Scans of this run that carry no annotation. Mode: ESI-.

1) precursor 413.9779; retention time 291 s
mass <- c(218.0204, 116.0720)
rel <- c(100, 28)

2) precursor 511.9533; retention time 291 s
mass <- c(218.0204, 315.9966, 141.0143, 116.0735)
rel <- c(100, 16, 9, 5)

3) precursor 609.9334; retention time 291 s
mass <- c(315.9966, 218.0204, 214.0469, 413.9712, 116.0705, 317.0015)
rel <- c(100, 93, 10, 6, 6, 5)

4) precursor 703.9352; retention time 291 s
mass <- c(214.0469, 156.9873, 410.0068, 312.0302, 315.9991, 116.0690, 218.0204, 254.9667, 352.9463)
rel <- c(100, 36, 22, 21, 19, 14, 14, 9, 8)

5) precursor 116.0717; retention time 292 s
mass <- c(116.0766)
rel <- c(100)

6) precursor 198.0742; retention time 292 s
mass <- c(116.0720, 59.0136)
rel <- c(100, 6)

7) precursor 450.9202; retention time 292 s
mass <- c(156.9908, 59.0136)
rel <- c(100, 60)

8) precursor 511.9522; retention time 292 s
mass <- c(156.9926, 218.0225, 59.0136, 316.0041, 116.0720)
rel <- c(100, 81, 19, 12, 5)

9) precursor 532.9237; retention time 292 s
mass <- c(141.0177, 156.9908, 59.0136, 238.9899)
rel <- c(100, 25, 12, 4)

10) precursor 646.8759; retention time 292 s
mass <- c(156.9908, 254.9667, 352.9437, 141.0210, 59.0136)
rel <- c(100, 13, 9, 4, 4)

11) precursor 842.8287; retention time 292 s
mass <- c(352.9410, 156.9908, 450.9145, 254.9667, 548.9017)
rel <- c(100, 69, 63, 29, 12)

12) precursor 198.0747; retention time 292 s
mass <- c(116.0767, 59.0158)
rel <- c(100, 6)

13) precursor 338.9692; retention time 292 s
mass <- c(59.0136, 141.0178)
rel <- c(100, 33)

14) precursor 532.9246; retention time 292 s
mass <- c(141.0162, 156.9910, 59.0147, 238.9967)
rel <- c(100, 20, 11, 5)

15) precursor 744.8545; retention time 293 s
mass <- c(156.9910, 352.9414, 254.9670, 450.9210, 198.0712)
rel <- c(100, 66, 24, 9, 4)

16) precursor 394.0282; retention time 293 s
mass <- c(116.0706, 198.0751, 141.0145, 59.0147)
rel <- c(100, 21, 13, 9)

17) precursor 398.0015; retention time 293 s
mass <- c(202.0480, 218.0207, 116.0706, 198.0731, 107.0548, 141.0195)
rel <- c(100, 89, 32, 10, 9, 6)

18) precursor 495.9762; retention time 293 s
mass <- c(218.0228, 202.0460, 300.0184, 141.0178, 116.0706, 198.0771)
rel <- c(100, 98, 76, 60, 7, 6)

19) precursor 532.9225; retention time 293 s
mass <- c(141.0162, 156.9910, 59.0147, 238.9924)
rel <- c(100, 22, 13, 6)

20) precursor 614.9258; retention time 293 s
mass <- c(141.0162, 223.0222, 320.9922, 238.9924, 156.9910)
rel <- c(100, 18, 14, 10, 10)

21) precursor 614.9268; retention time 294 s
mass <- c(141.0163, 223.0204, 320.9925, 156.9911, 238.9948, 198.0753)
rel <- c(100, 28, 13, 11, 11, 4)

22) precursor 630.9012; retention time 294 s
mass <- c(141.0180, 156.9911, 238.9926, 336.9712, 223.0204, 198.0753, 255.1311, 59.0148)
rel <- c(100, 34, 32, 13, 8, 8, 6, 5)

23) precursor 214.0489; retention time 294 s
mass <- c(116.0723, 59.0148)
rel <- c(100, 4)

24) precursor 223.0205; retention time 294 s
mass <- c(59.0137)
rel <- c(100)

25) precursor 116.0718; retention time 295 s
mass <- c(45.0000)
rel <- c(100)

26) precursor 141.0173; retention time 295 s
mass <- c(59.0136)
rel <- c(100)

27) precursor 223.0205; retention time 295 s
mass <- c(59.0136)
rel <- c(100)

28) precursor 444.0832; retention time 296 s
mass <- c(198.0750, 116.0736, 141.0194, 59.0136)
rel <- c(100, 55, 28, 5)

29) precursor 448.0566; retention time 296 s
mass <- c(202.0499, 284.0491, 198.0750, 116.0706, 141.0177)
rel <- c(100, 79, 54, 38, 11)

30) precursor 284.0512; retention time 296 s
mass <- c(107.0504, 202.0500, 106.0467, 72.0118, 72.0178, 156.0470, 59.0158, 119.0460, 131.0535, 134.0609, 135.0699, 202.0859)
rel <- c(100, 88, 56, 20, 8, 8, 4, 4, 4, 4, 4, 4)

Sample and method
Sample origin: Homo sapiens
Instrument: ABI Sciex 6600 TripleTOF
Material: Cultured cells
Genotype: circLARP2 knockout
Strain: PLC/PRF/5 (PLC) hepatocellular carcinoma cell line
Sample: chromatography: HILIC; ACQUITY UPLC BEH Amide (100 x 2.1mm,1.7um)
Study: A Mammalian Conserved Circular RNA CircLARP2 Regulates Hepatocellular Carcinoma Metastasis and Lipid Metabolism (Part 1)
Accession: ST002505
